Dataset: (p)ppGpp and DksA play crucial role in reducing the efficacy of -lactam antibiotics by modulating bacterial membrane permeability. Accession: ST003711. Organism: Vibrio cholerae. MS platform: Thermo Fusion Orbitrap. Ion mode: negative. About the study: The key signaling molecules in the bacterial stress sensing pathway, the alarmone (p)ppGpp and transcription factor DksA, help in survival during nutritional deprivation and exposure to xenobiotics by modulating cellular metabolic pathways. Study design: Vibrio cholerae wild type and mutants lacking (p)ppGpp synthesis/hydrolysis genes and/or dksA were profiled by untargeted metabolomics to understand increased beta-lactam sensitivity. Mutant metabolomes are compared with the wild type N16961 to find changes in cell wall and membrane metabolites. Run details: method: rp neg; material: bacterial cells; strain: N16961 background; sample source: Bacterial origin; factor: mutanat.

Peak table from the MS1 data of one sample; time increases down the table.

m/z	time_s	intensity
339.008	682	5.6e3
127.015	682	5.5e3
583.002	682	5.3e3
360.991	682	5.2e3
637.373	684	2.2e4
674.477	684	1.3e4
218.989	684	1.1e4
451.002	684	1.1e4
283.001	684	1.1e4
433.012	684	1.0e4
206.989	684	9.7e3
382.995	684	9.4e3
452.998	684	8.8e3
465.018	684	8.6e3
369.036	684	8.6e3
367.020	684	8.5e3
501.036	684	8.4e3
91.014	684	8.4e3
388.986	684	7.9e3
416.998	684	7.9e3
515.015	684	7.7e3
502.995	684	7.5e3
437.004	684	6.7e3
397.010	684	6.5e3
290.988	684	6.3e3
269.212	684	6.1e3
516.993	684	6.1e3
255.006	684	5.7e3
595.022	684	5.6e3
447.027	684	5.6e3
483.045	684	5.5e3
623.537	686	2.1e4
387.026	686	1.7e4
752.491	686	1.3e4
369.000	686	1.3e4
385.010	686	1.2e4
513.018	686	6.9e3
331.002	686	6.8e3
633.036	686	6.3e3
235.000	686	6.3e3
